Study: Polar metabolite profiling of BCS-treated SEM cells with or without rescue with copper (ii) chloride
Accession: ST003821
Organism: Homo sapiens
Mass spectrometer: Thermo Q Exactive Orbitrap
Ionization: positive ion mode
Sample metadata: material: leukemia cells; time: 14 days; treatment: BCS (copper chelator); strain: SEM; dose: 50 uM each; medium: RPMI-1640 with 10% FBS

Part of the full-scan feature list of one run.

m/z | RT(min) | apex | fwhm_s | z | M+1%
149.023 | 0.50 | 2.3e6 | 21 | - | -
237.196 | 1.01 | 2.7e6 | 57 | 1 | 14
149.023 | 1.09 | 2.3e6 | 48 | - | -
149.023 | 1.50 | 2.1e6 | 18 | - | -
385.273 | 1.73 | 1.1e6 | 7 | 1 | 26
884.538 | 1.73 | 1.1e6 | 7 | 1 | 85
904.586 | 1.75 | 9.3e6 | 7 | 1 | 55
627.530 | 1.75 | 4.6e6 | 7 | 1 | 44
838.550 | 1.75 | 2.6e6 | 9 | 1 | 46
836.536 | 1.75 | 2.5e6 | 9 | 1 | 54
887.558 | 1.75 | 2.2e6 | 7 | 1 | 54
902.570 | 1.75 | 1.6e6 | 7 | 1 | 51
788.538 | 1.75 | 1.1e6 | 9 | 1 | 46
812.540 | 1.75 | 1.0e6 | 7 | 1 | 58
411.361 | 1.75 | 1.0e6 | 7 | 1 | 34
790.555 | 1.77 | 6.2e6 | 9 | 1 | 49
902.389 | 1.77 | 3.2e6 | 6 | 1 | 48
885.361 | 1.77 | 1.9e6 | 6 | 1 | 43
663.451 | 1.77 | 1.7e6 | 10 | 1 | 58
680.474 | 1.77 | 1.5e6 | 10 | 1 | 46
918.368 | 1.77 | 1.1e6 | 6 | 1 | 65
684.550 | 1.77 | 9.3e5 | 7 | - | -
762.522 | 1.77 | 9.0e5 | 13 | 1 | 38
766.530 | 1.80 | 5.2e6 | 12 | 1 | 49
750.534 | 1.80 | 4.2e6 | 12 | 1 | 44
84.508 | 1.80 | 1.8e6 | 9 | - | -
538.520 | 1.80 | 1.8e6 | 9 | 1 | 36
684.196 | 1.80 | 1.7e6 | 7 | 1 | 56
748.518 | 1.80 | 1.6e6 | 10 | 1 | 47
776.550 | 1.80 | 1.4e6 | 10 | 1 | 47
449.336 | 1.80 | 1.3e6 | 9 | 1 | 28
674.280 | 1.80 | 1.1e6 | 9 | 1 | 36
654.329 | 1.80 | 1.1e6 | 9 | - | -
722.506 | 1.80 | 1.0e6 | 10 | 1 | 39
764.515 | 1.80 | 1.0e6 | 10 | 1 | 58
610.179 | 1.80 | 8.8e5 | 7 | 1 | 55
391.283 | 1.82 | 2.2e7 | 9 | 1 | 26
768.546 | 1.82 | 1.0e7 | 16 | 1 | 49
752.550 | 1.82 | 5.6e6 | 15 | 1 | 43
724.523 | 1.82 | 4.7e6 | 13 | 1 | 44
858.591 | 1.82 | 1.7e6 | 13 | 1 | 54
778.567 | 1.82 | 1.4e6 | 17 | 1 | 55
740.519 | 1.82 | 1.3e6 | 10 | 1 | 38
780.582 | 1.82 | 1.1e6 | 16 | 1 | 52
880.580 | 1.82 | 1.1e6 | 9 | 1 | 46
758.214 | 1.82 | 1.1e6 | 10 | 1 | 49
820.614 | 1.82 | 1.0e6 | 15 | 1 | 68
719.536 | 1.82 | 1.0e6 | 15 | - | -
818.600 | 1.82 | 9.4e5 | 10 | 1 | 64
866.033 | 1.82 | 9.2e5 | 7 | - | -
86.951 | 1.82 | 9.1e5 | 6 | - | -
738.539 | 1.82 | 8.8e5 | 13 | 1 | 48
442.036 | 1.85 | 4.2e7 | 9 | 1 | 18
810.594 | 1.85 | 3.2e7 | 13 | 1 | 49
806.564 | 1.85 | 1.6e7 | 12 | 1 | 54
834.596 | 1.85 | 1.3e7 | 12 | 1 | 52
832.581 | 1.85 | 1.2e7 | 12 | 1 | 50
149.023 | 1.85 | 1.1e7 | 12 | 1 | 9
474.008 | 1.85 | 8.7e6 | 10 | 1 | 20
780.547 | 1.85 | 7.5e6 | 12 | 1 | 48
836.606 | 1.85 | 6.9e6 | 13 | 1 | 49
794.599 | 1.85 | 6.2e6 | 13 | 1 | 48
744.550 | 1.85 | 5.5e6 | 16 | 1 | 52
766.566 | 1.85 | 4.7e6 | 13 | 1 | 51
856.576 | 1.85 | 3.7e6 | 10 | 1 | 48
794.562 | 1.85 | 3.5e6 | 13 | 1 | 52
792.584 | 1.85 | 3.3e6 | 13 | 1 | 55
796.614 | 1.85 | 3.1e6 | 13 | 1 | 48
854.561 | 1.85 | 3.0e6 | 10 | 1 | 55
399.249 | 1.85 | 2.3e6 | 12 | 1 | 15
338.341 | 1.85 | 2.1e6 | 10 | 1 | 22
830.565 | 1.85 | 2.0e6 | 10 | 1 | 52
804.548 | 1.85 | 2.0e6 | 12 | 1 | 55
425.010 | 1.85 | 1.9e6 | 10 | - | -
446.991 | 1.85 | 1.9e6 | 10 | 1 | 21
406.999 | 1.85 | 1.8e6 | 10 | 1 | 15
798.592 | 1.85 | 1.5e6 | 15 | 1 | 51
860.608 | 1.85 | 1.5e6 | 10 | 1 | 35
105.033 | 1.85 | 1.4e6 | 4 | - | -
90.066 | 1.85 | 1.3e6 | 13 | - | -
778.531 | 1.85 | 1.2e6 | 12 | 1 | 46
820.581 | 1.85 | 1.1e6 | 10 | 1 | 50
870.989 | 1.85 | 1.0e6 | 9 | 1 | 41
742.534 | 1.85 | 1.0e6 | 13 | 1 | 50
89.953 | 1.85 | 9.3e5 | 10 | - | -
312.325 | 1.85 | 8.8e5 | 7 | - | -
808.579 | 1.87 | 3.9e7 | 12 | 1 | 51
758.561 | 1.87 | 2.9e7 | 12 | 1 | 48
782.562 | 1.87 | 2.3e7 | 13 | 1 | 50
784.577 | 1.87 | 1.5e7 | 13 | 1 | 47
730.534 | 1.87 | 5.2e6 | 12 | 1 | 44
756.545 | 1.87 | 4.1e6 | 13 | 1 | 52
768.582 | 1.87 | 3.8e6 | 12 | 1 | 46
796.577 | 1.87 | 2.5e6 | 13 | 1 | 49
744.586 | 1.87 | 2.4e6 | 15 | 1 | 46
89.842 | 1.87 | 1.9e6 | 10 | - | -
401.205 | 1.87 | 1.5e6 | 10 | - | -
712.522 | 1.87 | 1.4e6 | 10 | 1 | 48
716.554 | 1.87 | 1.4e6 | 13 | 1 | 38
84.284 | 1.87 | 1.4e6 | 12 | - | -
